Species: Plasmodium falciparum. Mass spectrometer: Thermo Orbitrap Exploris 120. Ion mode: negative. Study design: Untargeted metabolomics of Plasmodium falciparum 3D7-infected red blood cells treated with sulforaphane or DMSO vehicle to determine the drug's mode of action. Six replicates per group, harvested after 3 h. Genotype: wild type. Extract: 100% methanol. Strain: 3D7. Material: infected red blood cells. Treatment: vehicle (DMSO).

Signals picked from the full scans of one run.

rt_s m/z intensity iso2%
204 297.171 2.8e5 -
204 625.321 2.7e5 -
204 674.316 2.7e5 -
204 215.092 2.6e5 -
204 301.166 2.5e5 -
204 255.160 2.4e5 -
204 243.124 2.3e5 -
204 226.108 2.2e5 -
204 303.145 2.1e5 -
204 349.202 1.9e5 -
204 203.092 1.9e5 -
204 257.151 1.7e5 -
204 169.087 1.7e5 -
204 229.108 1.7e5 -
204 213.077 1.6e5 -
204 215.129 1.6e5 -
204 285.134 1.6e5 -
204 257.139 1.6e5 -
204 171.066 1.5e5 -
204 257.103 1.4e5 -
204 143.071 1.4e5 -
204 301.129 1.3e5 -
204 255.124 1.3e5 -
204 245.103 1.3e5 -
204 159.066 1.2e5 -
204 359.171 1.2e5 -
204 269.103 1.2e5 -
204 231.124 1.1e5 -
204 229.072 1.1e5 -
204 271.119 9.7e4 -
204 192.067 8.9e4 -
204 227.129 7.3e5 -
204 688.331 5.2e5 -
204 426.236 3.7e5 -
204 438.236 3.1e5 -
204 229.145 3.0e5 -
204 564.315 2.7e5 -
204 418.165 2.2e5 -
204 547.317 2.0e5 -
204 591.344 1.6e5 -
204 299.150 1.4e5 -
204 417.199 1.4e5 -
204 269.140 1.3e5 -
204 315.145 1.3e5 -
204 187.061 1.1e5 -
205 448.176 1.3e5 -
206 695.508 2.8e5 -
206 169.098 1.8e5 -
206 224.166 9.8e4 -
206 306.077 9.6e4 -
208 743.488 8.2e4 -
208 206.163 8.1e4 -
208 85.949 7.0e4 -
209 739.512 6.4e5 -
209 170.082 1.4e5 -
209 255.242 9.1e4 -
209 782.498 6.6e4 -
210 102.056 1.1e5 -
210 88.040 9.7e4 -
210 762.539 7.7e4 -
210 860.538 7.4e4 -
210 897.606 7.2e4 -
211 802.560 8.4e4 -
213 89.024 7.6e5 -
213 310.130 9.2e4 -
213 566.552 8.0e4 -
213 88.285 7.0e4 -
214 96.970 1.1e5 -
214 711.521 9.6e4 -
214 327.233 6.8e4 -
214 809.575 8.3e4 -
214 143.035 7.8e4 -
214 636.530 7.2e4 -
214 278.221 7.2e4 -
214 330.252 7.1e4 -
214 695.466 6.7e4 -
214 683.490 6.6e4 -
215 267.114 7.6e4 -
216 201.124 1.4e5 -
216 164.035 1.4e5 -
216 128.035 1.0e5 -
216 799.550 7.5e4 -
216 649.505 6.6e4 -
219 818.594 8.1e4 -
220 125.900 1.3e5 -
220 117.019 1.1e5 -
220 255.224 8.9e4 -
221 190.054 4.2e5 -
221 281.239 1.6e5 -
221 820.530 9.1e4 -
221 688.523 8.6e4 -
221 609.510 7.7e4 -
221 336.327 7.0e4 -
222 92.022 7.1e4 -
223 187.007 4.7e5 -
223 820.622 9.7e4 -
225 681.531 1.5e5 -
225 121.041 7.9e4 -
226 136.040 1.4e5 -
227 105.936 8.5e4 -
227 99.009 7.2e4 -
228 911.566 8.3e4 -
229 116.929 2.5e5 -
229 134.895 1.2e5 -
232 758.571 1.3e5 -
233 689.537 8.1e4 -
234 281.259 1.1e5 -
234 103.040 7.5e4 -
235 115.040 1.3e5 -
235 130.051 6.9e4 -
235 267.146 6.6e4 -
237 116.928 1.6e5 -
237 331.264 7.3e4 -
237 172.040 6.6e4 -
238 619.531 7.7e4 -
238 116.072 6.9e4 -
239 469.340 9.4e4 -
239 157.051 8.0e4 -
239 417.199 7.6e4 -
240 281.239 1.6e5 -
240 353.049 1.5e5 -
240 73.725 7.7e4 -
241 74.025 1.0e5 -
241 254.221 8.0e4 -
242 94.290 1.7e5 -
243 371.066 8.9e4 -
244 123.902 3.1e5 -
244 731.543 2.3e5 -
244 255.225 7.4e4 -
245 793.561 2.7e5 -
245 981.717 9.4e4 -
245 281.241 1.8e5 -
245 632.599 1.2e5 -
245 255.226 8.1e4 -
246 79.726 1.0e5 -
246 655.516 7.7e4 -
247 94.981 6.6e5 -
247 93.001 7.2e4 -
248 644.599 6.5e5 -
251 730.540 4.6e5 -
251 82.505 1.7e5 -
251 298.247 8.7e4 -
252 1007.732 2.0e5 -
252 726.545 1.2e5 -
253 632.635 1.0e5 -
254 132.868 1.2e5 -
255 639.558 1.8e5 -
255 701.533 7.2e4 -
256 217.119 1.0e5 -
256 187.109 7.4e4 -
256 307.264 7.4e4 -
257 84.009 8.9e4 -
258 620.600 1.1e5 -
258 295.264 1.0e5 -
258 255.226 7.8e4 -
259 768.556 4.2e5 -
259 1008.736 1.2e5 -
259 832.608 6.9e4 -
260 667.543 9.5e4 -
260 255.224 7.9e4 -
261 309.280 9.0e4 -
265 792.558 4.8e5 -
265 983.732 2.8e5 -
266 1009.748 5.0e5 -
266 94.290 1.8e5 -
266 700.529 1.5e5 -
266 138.056 7.2e4 -
267 1035.763 1.8e5 -
267 71.847 9.7e4 -
267 652.524 6.9e4 -
267 674.646 7.2e4 -
267 957.716 6.9e4 -
270 640.561 1.1e5 -
270 255.224 7.8e4 -
271 985.747 2.4e5 -
271 1034.752 9.5e4 -
272 1036.767 1.0e5 -
273 96.009 1.3e5 -
275 649.635 1.3e5 -
275 130.087 8.3e4 -
276 672.630 7.5e4 -
277 94.981 6.7e5 -
278 1038.783 1.4e5 -
279 779.580 1.3e5 -
279 997.748 9.6e4 -
280 1013.771 2.0e5 -
280 752.560 8.3e4 -
283 1012.767 4.9e5 -
283 746.562 2.9e5 -
283 1033.748 1.3e5 -
283 770.569 7.8e4 -
284 1010.751 3.0e5 -
284 415.183 1.1e5 -
287 648.631 2.2e5 -
288 255.242 7.9e4 -
289 863.621 1.0e5 -
290 1037.779 2.0e5 -
292 778.577 2.5e5 -
292 862.618 1.9e5 -
293 283.256 1.5e5 -
294 94.981 6.4e5 -
295 1039.793 1.3e5 -
299 848.657 8.0e4 -
301 283.256 1.6e5 -
301 728.560 9.5e4 -
301 752.557 6.9e4 -
302 255.224 7.3e4 -
303 774.542 6.8e4 -
305 1040.798 7.9e4 -
309 279.191 7.9e4 -
313 108.996 1.3e5 -
315 91.030 3.1e5 -
318 203.129 8.6e4 -
321 642.576 1.1e5 -
321 293.187 7.1e4 -
323 641.573 2.4e5 -
325 93.020 7.3e4 -
329 125.900 1.6e5 -
329 299.202 7.0e4 -
331 393.263 7.3e4 -
332 212.835 7.8e4 -
333 75.007 2.3e5 -
333 883.534 1.3e5 -
333 211.134 7.0e4 -
334 130.931 5.0e5 -
334 90.010 1.6e5 -
334 240.059 6.7e4 -
335 313.078 1.5e5 -
335 225.124 8.6e4 -
336 214.833 7.7e4 -
336 807.503 6.8e4 -
337 185.155 7.5e4 -
337 277.194 6.8e4 -
338 163.061 1.5e5 -
339 133.087 2.3e5 -
341 132.929 2.1e5 -
341 75.010 2.3e5 -
341 277.194 7.3e4 -
341 84.991 6.9e4 -
342 144.965 2.0e5 -
342 175.097 1.3e5 -
342 189.132 1.1e5 -
342 405.263 8.6e4 -
342 277.174 7.5e4 -
342 255.224 6.8e4 -
342 187.061 6.7e4 -
343 173.118 3.6e5 -
344 233.155 8.4e4 -
345 392.761 1.7e5 -
346 125.899 1.1e5 -
348 93.021 1.1e5 -
348 317.139 7.4e4 -
349 205.160 3.5e5 -
349 319.231 3.1e5 -
349 277.175 8.0e4 -
350 295.182 1.9e5 -
350 279.191 8.4e4 -
350 235.170 6.9e4 -
351 404.761 1.1e5 -
352 462.246 1.3e5 -
352 76.970 9.9e4 -
352 135.971 2.6e5 -
352 280.183 8.7e4 -
352 593.355 6.8e4 -
353 221.155 6.9e5 -
353 239.140 5.8e5 -
353 691.458 1.7e5 -
353 253.144 1.2e5 -
353 75.010 1.1e5 -
353 361.260 9.0e4 -
353 394.270 6.9e4 -
354 235.121 5.5e5 -
354 221.082 4.6e5 -
354 389.270 2.3e5 -
354 196.984 2.0e5 -
354 309.170 1.7e5 -
354 393.263 9.1e4 -
355 495.323 2.0e5 -
355 391.297 1.3e5 -
355 339.185 8.5e4 -
355 857.519 8.2e4 -
355 585.383 7.8e4 -
355 368.227 7.6e4 -
357 677.442 3.0e5 -
357 220.147 1.4e5 -
357 496.307 1.0e5 -
357 661.395 1.0e5 -
357 115.004 7.6e4 -
357 169.087 7.1e4 -
358 279.180 4.6e5 -
358 435.227 1.1e5 -
358 230.155 1.1e5 -
358 207.139 1.0e5 -
358 461.160 7.3e4 -
359 367.224 3.1e5 -
359 325.156 1.8e5 -
359 239.112 1.5e5 -
359 210.114 1.1e5 -
359 571.368 1.1e5 -
359 250.145 1.0e5 -
359 293.165 9.2e4 -
359 314.140 7.3e4 -
359 79.957 7.3e4 -
359 112.052 7.0e4 -
359 77.014 6.7e4 -
360 418.187 7.9e4 -
360 320.235 7.2e4 -
360 270.207 6.8e4 -
361 306.219 4.8e5 -
361 205.867 1.6e5 -
361 843.559 1.5e5 -
361 107.934 1.2e5 -
361 726.545 6.8e4 -
362 381.203 5.5e5 -
362 328.155 2.0e5 -
362 758.498 2.0e5 -
362 774.529 1.9e5 -
362 782.498 1.8e5 -
362 267.109 1.7e5 -
362 342.134 1.7e5 -
362 421.227 1.6e5 -
362 775.550 1.5e5 -
362 353.200 1.4e5 -
362 307.211 1.4e5 -
362 222.158 1.3e5 -
362 237.109 1.3e5 -
362 869.575 1.2e5 -
362 780.540 1.1e5 -
362 678.446 1.1e5 -
362 884.538 1.0e5 -
362 236.125 8.5e4 -
362 814.554 8.4e4 -
362 293.206 8.3e4 -
362 325.185 8.3e4 -
362 834.530 6.0e5 -
362 808.514 4.4e5 -
362 327.181 3.5e5 -
362 265.148 3.2e5 -
362 859.535 2.7e5 -
362 792.557 2.3e5 -
362 94.290 2.2e5 -
362 91.287 2.1e5 -
362 839.564 2.0e5 -
362 700.501 1.7e5 -
362 902.706 1.4e5 -
362 692.461 6.8e4 -
363 871.655 5.9e5 -
363 784.514 5.7e5 -
363 845.640 4.1e5 -
363 885.550 2.5e5 -
363 79.615 2.1e5 -
363 819.623 2.1e5 -
363 833.519 1.8e5 -
363 722.514 1.8e5 -
363 859.655 1.6e5 -
363 728.524 1.6e5 -
363 87.617 1.3e5 -
363 87.393 1.1e5 -
363 625.418 8.4e4 -
363 642.487 7.2e4 -
363 772.516 6.8e4 -
364 792.537 4.5e5 -
364 192.584 3.0e5 -
364 737.496 2.1e5 -
364 713.496 1.9e5 -
364 816.540 1.6e5 -
364 145.087 1.6e5 -
364 727.584 1.3e5 -
364 82.729 8.8e4 -
364 783.502 8.7e4 -
364 283.256 7.6e4 -
364 96.970 7.4e4 -
364 90.060 7.1e4 -
365 791.593 7.4e5 25
365 735.530 6.1e5 -
365 91.176 5.1e5 -
365 838.561 4.1e5 -
365 749.547 4.1e5 -
365 751.548 2.6e5 -
365 861.671 2.6e5 -
365 97.076 2.5e5 -
365 868.572 2.5e5 -
365 901.702 2.3e5 -
365 804.576 2.3e5 -
365 808.572 1.9e5 -
365 911.566 1.6e5 -
365 887.565 1.6e5 -
365 777.578 1.5e5 -
365 132.992 1.5e5 -
365 887.686 1.4e5 -
365 97.187 1.1e5 -
365 311.169 1.0e5 -
365 94.402 9.6e4 -
365 240.143 8.7e4 -
365 235.134 8.4e4 -
365 729.563 8.4e4 -
365 79.726 7.3e4 -
365 857.676 7.1e4 -
365 97.299 6.8e4 -
366 116.934 7.5e5 -
